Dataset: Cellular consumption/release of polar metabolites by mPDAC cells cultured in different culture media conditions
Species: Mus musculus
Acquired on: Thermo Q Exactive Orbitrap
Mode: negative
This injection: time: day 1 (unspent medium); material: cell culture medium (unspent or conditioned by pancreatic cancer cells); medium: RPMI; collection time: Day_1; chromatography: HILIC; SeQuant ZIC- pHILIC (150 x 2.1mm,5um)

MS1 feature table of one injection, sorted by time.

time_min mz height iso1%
2.68 233.926 1.8e4 -
2.70 94.985 3.5e4 -
2.70 116.908 3.4e4 -
2.70 147.031 2.6e4 -
2.70 134.974 2.4e4 -
2.70 119.036 2.0e4 -
2.70 162.895 1.8e4 -
2.72 203.004 3.4e4 -
2.72 146.988 2.5e4 -
2.72 104.004 2.3e4 -
2.72 118.905 2.3e4 -
2.72 343.066 2.2e4 -
2.74 154.949 7.5e4 -
2.74 114.935 5.2e4 -
2.74 171.013 3.0e4 -
2.74 201.115 2.9e4 -
2.74 176.896 2.4e4 -
2.74 292.202 2.1e4 -
2.74 160.898 1.9e4 -
2.74 138.020 1.8e4 -
2.76 174.956 7.6e4 -
2.76 242.009 3.7e4 -
2.76 187.063 2.0e4 -
2.78 235.955 1.5e5 -
2.78 192.913 1.4e5 -
2.78 179.013 9.6e4 -
2.78 91.023 4.9e4 -
2.78 128.998 3.7e4 -
2.78 164.048 3.6e4 -
2.78 313.933 2.4e4 -
2.78 865.176 2.4e4 -
2.78 99.926 1.8e4 -
2.80 166.959 6.6e4 -
2.80 189.078 1.8e4 -
2.82 210.933 5.1e4 -
2.82 196.912 3.7e4 -
2.82 194.941 3.2e4 -
2.82 546.030 2.2e4 -
2.82 194.898 2.1e4 -
2.84 138.971 1.9e4 -
2.86 159.544 3.4e4 -
2.86 553.846 2.0e4 -
2.88 139.065 6.8e4 -
2.90 335.044 2.1e4 -
2.92 398.876 2.5e4 -
2.92 414.879 2.5e4 -
2.94 274.882 5.5e4 -
2.94 545.028 5.0e4 -
2.94 159.541 2.4e4 -
2.94 307.121 2.4e4 -
2.94 127.949 1.8e4 -
2.96 254.884 6.0e4 -
2.96 115.004 3.4e4 -
2.98 76.971 1.0e5 -
2.98 270.891 3.4e4 -
2.98 310.904 3.1e4 -
2.98 335.904 2.9e4 -
3.00 178.052 4.3e4 -
3.00 197.905 1.8e4 -
3.02 350.863 7.3e4 -
3.02 424.056 2.6e4 -
3.02 138.020 2.2e4 -
3.02 662.400 1.9e4 -
3.04 351.863 3.2e4 -
3.04 338.898 1.8e4 -
3.08 141.925 4.1e4 -
3.08 194.057 2.2e4 -
3.10 424.068 2.6e4 -
3.10 523.381 2.0e4 -
3.12 777.638 3.0e4 -
3.12 499.153 2.5e4 -
3.14 75.005 5.2e4 -
3.14 163.989 1.9e4 -
3.18 197.105 1.1e5 -
3.18 138.021 2.1e4 -
3.18 104.004 2.0e4 -
3.20 159.545 3.6e4 -
3.20 94.984 3.4e4 -
3.20 876.671 1.9e4 -
3.22 188.988 6.1e4 -
3.22 424.033 3.1e4 -
3.22 638.173 2.9e4 -
3.22 253.219 2.1e4 -
3.22 98.950 2.0e4 -
3.26 75.026 1.8e4 -
3.34 77.014 1.0e5 -
3.34 523.379 2.0e4 -
3.36 108.997 2.2e5 -
3.36 424.074 2.4e4 -
3.36 104.004 2.3e4 -
3.36 865.185 2.3e4 -
3.36 662.395 1.8e4 -
3.36 100.041 1.8e4 -
3.38 115.922 3.3e4 -
3.38 221.156 2.2e4 -
3.40 440.876 2.0e4 -
3.40 335.065 2.0e4 -
3.42 143.109 1.2e5 -
3.42 211.099 2.1e4 -
3.42 239.061 1.9e4 -
3.44 132.924 2.2e5 -
3.44 163.114 1.5e5 -
3.44 164.985 4.5e4 -
3.44 91.023 4.1e4 -
3.44 260.131 2.3e4 -
3.44 159.551 2.1e4 -
3.44 340.206 2.0e4 -
3.44 137.967 1.9e4 -
3.46 154.088 9.8e4 -
3.46 115.077 9.1e4 13
3.46 336.330 4.4e4 -
3.46 380.908 2.9e4 -
3.46 133.924 2.5e4 -
3.46 165.042 1.9e4 -
3.48 130.932 4.6e4 -
3.48 149.062 3.0e4 -
3.48 248.082 2.4e4 -
3.48 109.997 1.9e4 -
3.48 199.099 1.9e4 -
3.50 135.046 1.8e5 -
3.50 164.048 1.6e5 -
3.50 171.068 4.6e4 -
3.50 372.159 4.1e4 -
3.50 172.099 3.8e4 -
3.50 285.128 3.2e4 -
3.50 393.044 3.2e4 -
3.50 85.005 3.0e4 -
3.50 157.088 2.9e4 -
3.50 609.197 2.8e4 -
3.50 405.162 2.3e4 -
3.50 407.283 2.3e4 -
3.50 131.072 2.2e4 -
3.50 187.063 1.9e4 -
3.50 185.083 1.8e4 -
3.52 307.121 1.4e5 -
3.52 158.083 1.1e5 -
3.52 545.028 1.1e5 35
3.52 192.068 6.3e4 -
3.52 101.061 4.9e4 -
3.52 309.104 4.8e4 -
3.52 133.088 4.7e4 -
3.52 75.015 4.3e4 -
3.52 123.057 3.3e4 -
3.52 157.052 3.3e4 -
3.52 215.116 3.3e4 -
3.52 143.072 3.2e4 -
3.52 149.002 3.0e4 -
3.52 464.143 2.2e4 -
3.52 126.058 2.1e4 -
3.52 101.036 2.1e4 -
3.52 241.074 1.9e4 -
3.54 162.904 7.5e4 -
3.54 164.901 4.0e4 -
3.54 178.967 3.7e4 -
3.54 165.051 3.7e4 -
3.54 159.547 3.5e4 -
3.54 192.992 2.0e4 -
3.54 523.373 2.0e4 -
3.54 623.008 1.8e4 -
3.56 75.016 4.5e4 -
3.56 194.078 2.9e4 -
3.56 142.959 2.6e4 -
3.56 160.951 2.3e4 -
3.56 337.909 1.9e4 -
3.58 125.902 5.9e4 -
3.60 188.037 8.9e4 -
3.60 150.067 4.1e4 -
3.60 335.041 2.1e4 -
3.60 193.053 1.9e4 -
3.62 125.901 9.7e4 -
3.62 212.836 8.1e4 -
3.62 293.109 2.4e4 -
3.62 167.026 1.8e4 -
3.62 340.985 1.8e4 -
3.64 127.898 9.2e4 -
3.64 169.851 5.3e4 -
3.64 132.869 3.2e4 -
3.64 242.963 2.7e4 -
3.64 122.073 2.4e4 -
3.66 194.870 1.8e5 -
3.66 107.935 1.8e5 -
3.66 196.868 1.7e5 -
3.66 114.937 1.1e5 -
3.66 214.834 8.4e4 -
3.66 130.932 6.6e4 -
3.66 116.935 6.3e4 -
3.66 195.062 6.0e4 -
3.66 203.836 5.8e4 -
3.66 198.867 4.3e4 -
3.66 187.907 4.0e4 -
3.66 216.832 3.9e4 -
3.66 638.165 2.7e4 -
3.66 134.866 2.6e4 -
3.66 207.109 2.5e4 -
3.68 205.834 6.6e4 -
3.68 144.917 3.3e4 -
3.68 132.930 3.0e4 -
3.68 207.832 2.8e4 -
3.68 171.849 2.1e4 -
3.68 464.172 2.0e4 -
3.70 75.012 4.8e4 -
3.70 529.014 4.8e4 42
3.70 114.903 3.1e4 -
3.70 154.944 2.0e4 -
3.72 176.022 1.1e5 21
3.72 242.015 8.7e4 -
3.72 662.392 2.1e4 -
3.72 352.044 2.0e4 -
3.74 206.050 4.7e4 -
3.74 167.853 3.9e4 -
3.74 141.925 3.4e4 -
3.74 729.094 2.4e4 -
3.74 195.915 2.2e4 -
3.74 424.060 2.1e4 -
3.74 350.362 1.9e4 -
3.74 523.370 1.9e4 -
3.74 159.605 1.8e4 -
3.76 124.992 2.1e5 -
3.76 604.996 6.8e4 31
3.76 180.070 3.9e4 -
3.76 115.004 2.8e4 -
3.78 96.978 1.2e5 -
3.78 375.034 9.9e4 31
3.78 244.966 3.8e4 -
3.78 229.041 3.5e4 -
3.78 415.026 2.6e4 -
3.78 613.734 2.3e4 -
3.78 176.040 1.8e4 -
3.78 186.115 1.8e4 -
3.80 75.011 9.5e4 -
3.80 130.932 2.8e4 -
3.80 865.179 2.1e4 -
3.82 101.025 4.0e4 -
3.82 94.985 3.3e4 -
3.86 298.959 1.3e5 -
3.86 638.166 3.0e4 -
3.86 376.937 2.4e4 -
3.86 159.483 1.8e4 -
3.88 126.988 2.9e4 -
3.91 116.026 2.8e4 -
3.91 167.059 2.0e4 -
3.93 159.067 3.4e4 -
3.93 117.057 2.3e4 -
3.95 205.093 2.1e4 -
3.95 662.387 2.0e4 -
3.97 183.068 1.4e5 12
3.97 159.542 3.6e4 -
3.97 379.146 2.5e4 -
3.99 138.068 2.5e4 -
4.03 96.978 1.2e5 -
4.03 147.031 5.5e4 -
4.03 184.063 3.4e4 -
4.03 116.036 1.9e4 -
4.03 164.118 1.8e4 -
4.05 159.539 2.0e4 -
4.05 662.407 1.8e4 -
4.07 192.090 3.7e4 -
4.07 368.031 3.1e4 -
4.07 150.088 1.8e4 -
4.07 638.146 1.8e4 -
4.09 350.020 7.7e4 -
4.09 94.978 3.7e4 -
4.09 133.043 2.5e4 -
4.09 144.068 2.1e4 -
4.11 150.057 4.3e4 -
4.11 427.998 2.0e4 -
4.11 138.057 2.0e4 -
4.11 349.024 1.9e4 -
4.13 76.971 1.2e5 -
4.15 420.858 2.4e4 -
4.15 193.102 1.9e4 -
4.17 164.037 1.8e4 -
4.19 298.916 7.7e4 -
4.19 255.091 3.4e4 -
4.19 340.997 2.1e4 -
4.21 133.993 1.7e5 -
4.21 76.971 1.3e5 -
4.21 115.004 4.0e4 -
4.21 213.014 2.4e4 -
4.21 553.838 2.1e4 -
4.23 141.925 4.4e4 -
4.23 638.174 2.8e4 -
4.23 227.999 2.0e4 -
4.23 168.051 1.8e4 -
4.25 119.977 2.1e4 -
4.25 335.038 2.0e4 -
4.25 307.959 1.9e4 -
4.27 104.004 1.9e4 -
4.27 159.601 1.9e4 -
4.29 163.091 3.3e4 -
4.29 175.026 2.9e4 -
4.31 357.104 3.5e4 -
4.31 134.974 2.3e4 -
4.33 111.021 4.6e4 -
4.35 194.047 6.5e4 -
4.37 320.898 4.7e4 -
4.37 358.883 2.9e4 -
4.39 115.034 2.7e4 -
4.39 424.071 2.6e4 -
4.39 255.994 2.0e4 -
4.41 126.954 4.3e4 -
4.43 231.991 1.9e4 -
4.43 378.035 1.8e4 -
4.45 212.004 6.5e4 -
4.47 204.068 2.0e5 14
4.47 77.015 6.6e4 -
4.47 258.923 6.4e4 -
4.47 159.545 3.2e4 -
4.47 464.220 2.1e4 -
4.49 136.992 3.9e4 -
4.51 281.110 6.5e4 -
4.51 188.067 4.1e4 -
4.51 668.127 2.2e4 -
4.53 233.976 2.2e4 -
4.53 553.841 1.9e4 -
4.53 352.860 1.9e4 -
4.55 144.050 1.8e5 -
4.55 137.988 2.6e4 -
4.55 188.037 2.1e4 -
4.57 181.102 1.5e5 -
4.57 540.835 2.2e4 -
4.59 415.981 4.2e4 -
4.59 179.036 3.5e4 -
4.61 115.004 3.8e4 -
4.61 115.041 3.8e4 -
4.61 115.921 2.5e4 -
4.63 662.398 2.0e4 -
4.63 244.010 2.0e4 -
4.65 243.018 3.2e4 -
4.65 297.920 2.6e4 -
4.65 145.985 2.3e4 -
4.65 104.004 2.3e4 -
4.67 159.545 2.7e4 -
4.67 186.042 2.5e4 -
4.67 206.951 2.3e4 -
4.69 638.155 2.6e4 -
4.69 420.857 1.9e4 -
4.71 94.984 3.5e4 -
4.71 424.073 2.9e4 -
4.73 222.079 5.7e4 -
4.73 292.142 2.2e4 -
4.75 192.035 3.5e4 -
4.75 865.168 2.4e4 -
4.77 227.999 6.3e4 16
4.77 423.933 1.9e4 -
4.79 220.030 1.8e4 -
4.83 139.065 2.1e5 -
4.83 270.891 4.3e4 -
4.83 137.942 3.8e4 -
4.83 294.906 2.6e4 -
4.83 280.117 2.1e4 -
4.85 228.934 5.2e4 -
4.85 115.921 2.2e4 -
4.85 335.043 2.1e4 -
4.87 90.019 1.6e5 -
4.87 76.971 1.3e5 -
4.87 275.937 2.0e4 -
4.89 118.034 5.6e4 -
4.89 87.009 5.5e4 -
4.89 220.104 2.6e4 -
4.89 376.860 2.0e4 -
4.91 93.010 2.3e4 -
4.91 330.864 2.1e4 -
4.93 389.094 4.9e4 26
4.93 115.004 3.6e4 -
4.93 103.016 1.8e4 -
4.95 112.986 1.8e4 -
4.97 76.971 1.4e5 -
4.97 335.905 3.0e4 -
4.97 362.921 2.5e4 -
4.99 220.938 3.5e4 -
4.99 638.169 2.8e4 -
4.99 376.894 1.8e4 -
5.01 132.924 1.6e5 -
5.01 177.042 6.6e4 -
5.01 185.014 6.6e4 -
5.01 115.922 2.5e4 -
5.01 412.094 2.2e4 -
5.01 335.071 2.0e4 -
5.03 284.943 1.2e5 -
5.03 142.052 3.9e4 -
5.03 865.161 2.1e4 -
5.03 450.986 2.1e4 -
5.03 112.972 1.9e4 -
5.03 286.940 1.8e4 -
5.07 104.004 2.0e4 -
5.07 335.076 1.8e4 -
5.09 277.019 9.1e4 -
5.09 424.077 2.6e4 -
5.11 277.966 5.4e4 -
5.11 499.153 3.3e4 -
5.11 338.898 1.9e4 -
5.13 226.132 2.1e4 -
5.13 331.110 2.0e4 -
5.13 277.933 2.0e4 -
5.13 662.406 1.9e4 -
5.15 638.144 2.9e4 -
5.17 188.941 7.4e4 -
5.17 500.093 3.8e4 -
5.17 162.961 3.2e4 -
